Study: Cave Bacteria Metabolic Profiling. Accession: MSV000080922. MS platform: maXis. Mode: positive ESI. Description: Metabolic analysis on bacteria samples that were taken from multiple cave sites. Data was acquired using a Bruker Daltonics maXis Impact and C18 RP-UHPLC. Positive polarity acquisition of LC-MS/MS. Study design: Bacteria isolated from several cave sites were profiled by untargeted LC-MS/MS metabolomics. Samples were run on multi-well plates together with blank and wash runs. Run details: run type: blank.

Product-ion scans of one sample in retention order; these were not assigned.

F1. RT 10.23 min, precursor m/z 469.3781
strong (>30%): 469.3822
medium (5-30%): 96.0913 99.1253 165.0937 196.0739 242.2880 287.1732 299.3593 430.3759 464.4162

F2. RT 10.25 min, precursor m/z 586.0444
strong (>30%): 558.0135 586.0472
medium (5-30%): 175.0166 192.0147 331.9495 332.9415 393.9652 413.9763 455.9847 559.0172

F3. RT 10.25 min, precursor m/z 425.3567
strong (>30%): 425.3580
medium (5-30%): 97.0680 101.0763 120.9671 149.0464 342.3795 422.3203 422.4307 423.3090 423.4336

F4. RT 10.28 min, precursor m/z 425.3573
strong (>30%): 425.3583
medium (5-30%): 79.0540 95.0854 114.0882 126.0688 161.9968 184.0750 211.0918 242.2511 287.0188

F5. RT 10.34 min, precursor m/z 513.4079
strong (>30%): 513.4098
medium (5-30%): 318.7919 336.8027 345.2302 363.7878 381.8007 469.3768 470.3725 510.3386 511.3866

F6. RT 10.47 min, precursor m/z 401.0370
strong (>30%): 121.0994 127.9866 133.0688 193.1541 215.1427 247.9584 287.2243 320.9804 332.9380 399.3037

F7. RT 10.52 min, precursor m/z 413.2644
strong (>30%): 119.0835 160.9411 171.0052 183.1862 187.1922 200.0801 218.1974 303.2378 411.4718 413.2640

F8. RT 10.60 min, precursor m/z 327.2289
strong (>30%): 327.2259
medium (5-30%): 115.9637 117.9595 210.8833 215.8888 228.8897 230.8634 233.8968 240.8741 245.8883

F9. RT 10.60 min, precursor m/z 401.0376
strong (>30%): 115.9640 116.0734 116.9746 126.9767 190.9004 233.1277 269.2264 397.9659 398.3439 399.2977

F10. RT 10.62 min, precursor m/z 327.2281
strong (>30%): 327.2268
medium (5-30%): 202.8690 212.8775 215.8882 217.8827 228.8964 233.9006 240.8772 243.8874 325.2137

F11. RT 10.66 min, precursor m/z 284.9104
strong (>30%): 115.9632 192.8719 202.8682 210.8839 215.8902 220.8672 228.8952 230.8655 233.8990
medium (5-30%): 194.8720

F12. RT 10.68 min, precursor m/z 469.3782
strong (>30%): 469.3836
medium (5-30%): 179.0114 189.0030 194.9430 287.1731 466.8061
weak (<5%): 140.9740 197.0704 207.0110 339.1900

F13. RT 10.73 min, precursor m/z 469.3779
strong (>30%): 469.3828
medium (5-30%): 145.9911 152.9950 177.0190 189.0053 243.0618 261.0638 267.1182 287.1744 337.1588

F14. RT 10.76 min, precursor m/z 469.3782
strong (>30%): 469.3841
medium (5-30%): 186.9858 189.0050 203.0236 217.0475 287.1737 340.2010 467.2571
weak (<5%): 158.0168 198.9740

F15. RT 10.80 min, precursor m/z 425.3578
strong (>30%): 425.3568
medium (5-30%): 116.9655 116.9876 170.9924 171.0288 173.0119 174.9904 184.9886 189.0037 203.0218

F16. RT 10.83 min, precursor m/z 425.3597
strong (>30%): 174.9887 184.9854 241.0722 425.3586
medium (5-30%): 159.0097 170.9955 173.0098 187.0261 189.0032 201.0193

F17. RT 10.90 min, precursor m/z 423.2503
strong (>30%): 116.9709 131.0058 158.9964 170.9937 173.0090 174.9880 181.0516 184.9826 185.0123 201.0430

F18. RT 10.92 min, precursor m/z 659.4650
strong (>30%): 659.4631
medium (5-30%): 98.9831 335.1254 419.2533 495.2629 551.3265 607.3889 657.5049
weak (<5%): 133.0850 147.0812

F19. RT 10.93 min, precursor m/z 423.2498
strong (>30%): 145.0147 170.9942 173.0061 174.9900 175.9971 184.9861 189.0036 203.0191 213.0365 352.6728

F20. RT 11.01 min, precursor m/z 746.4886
strong (>30%): 495.2640 551.3234 552.3298 607.3908 608.3917 663.4517 664.4553
medium (5-30%): 84.0445 553.3300 609.3951

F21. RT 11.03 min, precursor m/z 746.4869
strong (>30%): 495.2640 551.3265 552.3315 607.3870 608.3925 663.4549 664.4507
medium (5-30%): 496.2697 553.3364 665.4592

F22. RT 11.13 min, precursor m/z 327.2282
strong (>30%): 233.8997 327.2276
medium (5-30%): 192.8707 210.8826 215.8876 217.8868 220.8710 235.8957 238.8779 243.8849

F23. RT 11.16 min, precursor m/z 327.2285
strong (>30%): 215.8902 233.8999 327.2286
medium (5-30%): 115.9638 116.9716 210.8880 238.8780 243.8829 251.9135 325.2108

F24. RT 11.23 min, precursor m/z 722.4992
strong (>30%): 685.4338
medium (5-30%): 495.2637 496.2643 551.3228 552.3346 607.3854 608.3925 663.4564 664.4623 686.4359

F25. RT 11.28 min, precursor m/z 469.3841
strong (>30%): 469.3851
medium (5-30%): 128.9823 131.0043 147.0146 185.0070 209.0611 262.9335 336.1526 343.1891 467.2643

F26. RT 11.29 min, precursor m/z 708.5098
strong (>30%): 495.2651 496.2659 551.3268 607.3920 608.3943 663.4517 664.4594
medium (5-30%): 439.1952 497.2685 552.3328

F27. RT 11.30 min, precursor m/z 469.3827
strong (>30%): 469.3851
medium (5-30%): 116.9835 161.0070 185.0132 189.0038 199.0258 339.1807 343.2026 466.2699 466.5275

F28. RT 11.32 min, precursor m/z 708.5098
strong (>30%): 495.2663 496.2661 551.3280 552.3283 607.3878 608.3872 663.4489 664.4556
medium (5-30%): 208.0191 439.2005

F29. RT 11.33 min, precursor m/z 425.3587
strong (>30%): 425.3597
medium (5-30%): 141.0172 167.0345 170.9927 174.9931 181.0497 184.9858 185.0083 187.0262 189.0072

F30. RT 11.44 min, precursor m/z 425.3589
strong (>30%): 425.3562
medium (5-30%): 132.9991 157.0340 169.0338 170.9945 174.9923 184.9857 199.0227 203.0250 213.0419

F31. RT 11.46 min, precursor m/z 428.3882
strong (>30%): 428.3877
medium (5-30%): 101.0705 102.9678 153.0211 191.0032 202.9955 246.1863 267.1093 337.1471 426.3628

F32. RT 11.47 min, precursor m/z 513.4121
strong (>30%): 513.4119
medium (5-30%): 111.0453 157.0191 245.0472 256.2577 280.8716 283.2641 283.7689 299.1882 327.2310

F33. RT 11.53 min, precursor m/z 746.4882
strong (>30%): 495.2655 551.3289 552.3315 607.3889 608.3937 663.4523 664.4578
medium (5-30%): 439.1998 496.2703 665.4493

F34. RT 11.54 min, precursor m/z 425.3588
strong (>30%): 185.0107 189.0064 341.1941 425.3579
medium (5-30%): 116.9800 158.9950 174.9889 184.9843 191.0006 201.0262

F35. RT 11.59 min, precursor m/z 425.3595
strong (>30%): 185.0075 187.0031 189.0045 425.3608
medium (5-30%): 154.9987 155.0158 158.9956 170.9967 184.9876 199.0298

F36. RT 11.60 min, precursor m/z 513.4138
strong (>30%): 513.4102
medium (5-30%): 106.0893 229.1068 252.0321 256.2597 256.3071 258.0284 283.2638 343.2148 511.3098

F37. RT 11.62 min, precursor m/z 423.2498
strong (>30%): 157.0114 169.0055 173.0105 174.9909 184.9903 185.0105 187.0033 199.0021 199.0259 223.0928

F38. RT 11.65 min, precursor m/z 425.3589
strong (>30%): 158.9915 174.9915 189.0059 198.9991 199.0224 425.3581
medium (5-30%): 160.9912 170.9943 171.0265 173.0090

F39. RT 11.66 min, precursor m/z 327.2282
strong (>30%): 215.8893 217.8835 233.8984 243.8893 325.2123 327.2294
medium (5-30%): 202.8668 210.8831 220.8677 238.8778

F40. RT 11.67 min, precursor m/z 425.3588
strong (>30%): 425.3576
medium (5-30%): 157.0139 170.9958 174.9880 176.9984 184.9866 189.0070 197.0716 201.0282 361.1988

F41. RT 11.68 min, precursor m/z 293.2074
strong (>30%): 115.9633 117.9593 133.9731
medium (5-30%): 116.9718 119.9555 137.0724 211.9448 229.9580 263.0979 291.2650

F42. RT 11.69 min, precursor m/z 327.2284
strong (>30%): 327.2289
medium (5-30%): 210.8845 212.8804 215.8903 228.8947 233.8986 243.8855 245.8827 261.8925 325.2140

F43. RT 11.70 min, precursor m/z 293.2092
strong (>30%): 115.9642 117.9600 119.9545
medium (5-30%): 91.9649 98.9594 116.9754 121.9630 211.9438 229.9549 247.9667

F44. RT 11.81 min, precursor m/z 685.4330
strong (>30%): 685.4336
medium (5-30%): 191.9107 227.0386 282.0005 341.1753 351.2517 364.9867 485.0713 640.3642 646.0557

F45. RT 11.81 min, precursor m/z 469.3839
strong (>30%): 469.3856
medium (5-30%): 111.0432 157.0267 170.9923 171.0304 177.0220 185.0084 213.0383 381.1377 466.5420

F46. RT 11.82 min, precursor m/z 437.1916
strong (>30%): 437.1952
medium (5-30%): 85.0986 135.0877 145.0131 185.0044 227.0235 272.0818 323.0786 394.4460 435.3194

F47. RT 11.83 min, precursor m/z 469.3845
strong (>30%): 469.3841
medium (5-30%): 45.0663 98.9614 167.0376 177.0034 192.0098 203.0221 341.1752 341.9675 466.5331

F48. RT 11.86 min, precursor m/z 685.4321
strong (>30%): 685.4340
medium (5-30%): 109.1017 127.0755 263.2012 351.2485 371.2526 505.2397 682.6021 683.3788 683.5744

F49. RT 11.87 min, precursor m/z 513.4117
strong (>30%): 513.4102
medium (5-30%): 215.0295 256.2619 283.2649 306.8141 308.8264 311.2940 317.7911 327.2308 343.2198

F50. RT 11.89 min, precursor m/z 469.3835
strong (>30%): 469.3845
medium (5-30%): 168.9829 176.9834 185.0125 192.0098 214.2724 264.2794 287.1779 367.3411 466.5291

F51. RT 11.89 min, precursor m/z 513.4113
strong (>30%): 513.4106
medium (5-30%): 232.0194 238.1360 256.2642 283.2580 284.2624 317.0652 327.2544 345.2111 498.7465

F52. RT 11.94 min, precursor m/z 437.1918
strong (>30%): 437.1923
medium (5-30%): 128.9850 140.9912 194.1143 201.0348 213.2290 301.0340 313.1696 373.1240 435.1919

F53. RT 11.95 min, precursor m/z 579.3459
strong (>30%): 579.3479
medium (5-30%): 184.0728 191.1733 224.0443 301.1367 306.1530 341.2890 352.1967 367.2229 443.1393

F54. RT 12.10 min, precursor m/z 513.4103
strong (>30%): 513.4130
medium (5-30%): 146.0874 254.8993 256.0939 283.2585 299.2062 343.2154 346.2015 348.0941 415.0108

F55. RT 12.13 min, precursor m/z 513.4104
strong (>30%): 513.4099
medium (5-30%): 131.1659 196.2249 256.2619 283.2641 284.2615 311.2888 345.2000 381.7977 426.8003

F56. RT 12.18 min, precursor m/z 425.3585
strong (>30%): 425.3573
medium (5-30%): 170.9946 174.9890 176.0159 177.0035 185.0113 189.0063 199.0042 203.0196 269.0902

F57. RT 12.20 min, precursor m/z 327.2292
strong (>30%): 215.8912 327.2283
medium (5-30%): 115.9641 116.9728 194.8661 217.8869 233.9000 235.8934 238.8763 243.8839

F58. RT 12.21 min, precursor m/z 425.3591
strong (>30%): 158.9939 425.3588
medium (5-30%): 156.9809 172.9872 174.9951 185.0075 203.0240 287.1342 377.2618 423.3410

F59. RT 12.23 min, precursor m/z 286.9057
strong (>30%): 115.9625 192.8735 193.8729 194.8681 210.8836 212.8775 215.8906 220.8689 230.8695 235.8923

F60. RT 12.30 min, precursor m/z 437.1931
strong (>30%): 437.1918
medium (5-30%): 109.0996 149.0182 173.0208 180.9898 237.1738 267.1071 303.1173 347.2077 393.2256
